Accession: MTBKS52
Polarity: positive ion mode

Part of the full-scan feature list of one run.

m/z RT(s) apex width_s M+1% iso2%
540.548 914 2.0e1 5 - -
536.518 915 3.0e1 3 - -
591.269 915 2.9e1 5 - -
554.562 915 2.1e1 2 - -
506.471 915 1.9e1 5 - -
646.636 915 1.7e1 7 - -
185.990 915 1.0e1 5 - -
308.306 915 3.4e1 4 - -
117.967 915 2.3e1 5 - -
100.963 915 2.0e1 4 - -
102.509 915 1.1e1 7 - -
247.881 915 1.1e1 7 - -
521.506 915 1.0e1 5 - -
616.590 916 1.7e1 8 - -
610.630 916 1.6e1 9 - -
137.973 916 1.3e1 5 - -
149.031 916 7.1e0 4 - -
142.992 917 3.1e1 13 - -
103.962 917 1.5e1 4 - -
687.156 917 1.2e1 3 - -
583.217 917 4.4e1 5 - -
569.203 917 3.4e1 3 - -
546.495 917 1.9e1 6 - -
183.966 917 1.6e1 3 - -
561.139 918 4.6e1 4 - -
570.206 918 2.2e1 3 - -
556.187 918 2.1e1 3 - -
571.188 918 1.0e1 5 - -
245.886 918 5.0e1 10 - -
554.183 918 4.5e1 5 - -
156.992 918 2.0e1 11 - -
583.619 918 1.0e1 3 - -
927.238 919 2.0e1 5 - -
581.582 919 1.9e1 7 - -
565.551 919 1.7e1 6 - -
600.568 919 1.3e1 7 - -
589.574 919 8.1e0 5 - -
284.916 919 4.9e1 3 - -
588.551 919 2.0e1 3 - -
607.593 919 1.8e1 3 - -
313.910 919 1.4e1 5 - -
188.975 919 9.1e0 3 - -
554.567 920 2.3e1 5 - -
167.986 920 1.2e1 7 - -
620.626 920 2.5e1 4 - -
608.618 920 2.2e1 4 - -
662.674 920 2.0e1 4 - -
572.514 920 1.6e1 7 - -
518.482 920 1.6e1 2 - -
580.202 920 1.3e1 5 - -
113.517 920 1.1e1 7 - -
561.534 920 9.1e0 5 - -
178.990 920 8.1e0 4 - -
186.986 921 4.4e1 3 16 -
138.979 921 2.7e1 4 - -
534.509 921 1.9e1 3 - -
110.022 921 1.6e1 14 - -
103.961 921 1.3e1 3 - -
584.618 921 1.0e1 3 - -
286.910 921 2.6e1 4 - -
256.918 921 2.6e1 4 - -
658.641 921 2.0e1 4 - -
546.512 921 1.7e1 10 - -
241.889 921 1.2e1 7 - -
101.970 921 9.7e0 4 - -
550.542 922 3.1e1 12 - -
586.549 922 2.2e1 5 - -
560.521 922 1.7e1 3 - -
644.617 922 1.4e1 7 - -
102.081 922 8.4e0 5 - -
928.249 922 1.7e1 3 - -
562.532 923 3.7e1 3 - -
524.525 923 3.2e1 12 - -
540.553 923 2.9e1 13 - -
536.525 923 2.6e1 11 - -
552.556 923 3.4e1 7 - -
568.588 923 2.5e1 4 - -
648.653 923 2.1e1 6 - -
592.576 923 2.0e1 2 - -
167.990 923 1.9e1 9 - -
521.475 923 1.4e1 6 - -
484.486 923 1.3e1 3 - -
136.023 923 1.2e1 8 - -
317.293 924 3.1e1 5 - -
551.542 924 2.5e1 9 - -
485.290 924 2.1e1 5 - -
579.563 924 1.7e1 3 - -
156.994 924 1.5e1 3 - -
661.645 924 1.5e1 5 - -
576.560 924 3.2e1 11 - -
680.712 924 1.2e1 4 - -
186.980 925 4.2e1 7 - -
522.501 925 2.2e1 6 - -
593.585 925 2.1e1 2 - -
494.475 925 1.9e1 10 72 -
674.677 925 1.9e1 4 - -
650.666 925 1.8e1 7 - -
100.956 925 1.5e1 7 - -
652.677 925 1.4e1 8 - -
102.512 925 1.2e1 4 - -
285.917 925 1.1e1 4 - -
468.455 925 1.1e1 6 - -
651.690 925 1.1e1 4 - -
228.198 925 1.0e1 5 - -
158.964 925 1.0e1 6 - -
215.900 925 9.1e0 5 - -
684.650 925 1.1e1 4 - -
124.969 925 9.1e0 3 - -
620.617 926 3.1e1 4 - -
582.599 926 2.0e1 5 - -
117.960 926 2.0e1 8 - -
520.497 926 1.8e1 4 - -
686.670 926 1.5e1 3 - -
646.635 926 2.3e1 9 - -
537.531 926 1.8e1 3 - -
649.641 926 1.8e1 4 - -
544.510 926 1.0e1 6 - -
592.587 927 2.9e1 4 - -
138.982 927 2.7e1 17 - -
604.600 927 2.5e1 4 - -
522.517 927 2.3e1 3 - -
496.484 927 1.9e1 2 - -
286.918 927 1.8e1 3 - -
696.640 927 1.1e1 7 - -
928.267 927 1.1e1 3 - -
597.632 927 1.0e1 7 - -
366.206 927 6.6e0 4 - -
534.503 927 2.9e1 4 - -
574.543 927 2.3e1 6 - -
532.502 927 1.7e1 9 - -
636.632 928 2.5e1 4 - -
644.609 928 2.1e1 4 - -
103.959 928 1.9e1 6 - -
558.498 928 1.9e1 5 - -
603.562 928 1.8e1 5 - -
561.517 928 1.4e1 4 - -
538.538 928 4.3e1 3 - -
584.516 928 1.6e1 4 - -
582.223 928 1.0e1 4 - -
244.896 929 2.0e1 11 - -
317.298 929 1.9e1 4 - -
658.635 929 1.6e1 5 - -
113.517 929 1.5e1 4 - -
125.975 929 8.8e0 13 - -
408.302 929 7.1e0 4 - -
172.987 929 7.0e0 4 - -
284.915 929 3.7e1 11 - -
524.525 929 3.5e1 4 - -
608.619 929 3.1e1 4 - -
594.602 929 2.6e1 7 - -
512.522 929 2.5e1 10 - -
101.009 929 2.2e1 9 - -
147.938 929 1.1e1 4 - -
693.601 929 6.1e0 4 - -
526.530 930 3.3e1 4 - -
610.633 930 2.2e1 5 - -
616.590 930 2.1e1 6 - -
664.686 930 1.7e1 6 - -
628.595 930 1.4e1 3 - -
391.295 930 1.2e1 4 - -
712.667 930 9.1e0 5 - -
634.634 930 3.1e1 4 - -
578.569 931 3.6e1 21 - -
508.498 931 2.3e1 5 - -
589.561 931 1.8e1 8 - -
245.891 932 3.2e1 7 - -
522.507 932 3.2e1 2 - -
534.514 932 3.0e1 5 - -
577.549 932 2.3e1 4 - -
496.494 932 2.1e1 8 - -
668.653 932 1.6e1 3 - -
480.463 932 1.2e1 5 - -
186.985 932 4.2e1 10 - -
538.551 932 3.4e1 5 - -
554.577 932 3.0e1 8 - -
620.618 932 2.8e1 2 - -
600.554 932 1.8e1 3 - -
587.543 932 1.3e1 8 - -
550.541 933 3.4e1 5 - -
562.528 933 2.9e1 5 - -
614.559 933 2.0e1 5 - -
100.961 933 1.4e1 4 - -
313.914 933 1.2e1 5 - -
671.630 933 1.1e1 4 - -
511.516 933 1.1e1 5 - -
602.572 933 3.4e1 3 - -
286.914 933 2.5e1 4 - -
658.621 933 2.3e1 8 - -
624.635 933 2.0e1 3 - -
652.685 933 1.5e1 4 - -
302.903 933 1.4e1 7 - -
314.291 933 1.3e1 5 - -
313.908 933 1.3e1 10 - -
124.969 933 1.2e1 4 - -
928.235 933 1.1e1 5 - -
679.700 933 1.0e1 4 - -
102.510 933 8.1e0 11 - -
223.993 934 4.9e1 9 - -
536.521 934 3.1e1 4 - -
629.599 934 1.3e1 5 - -
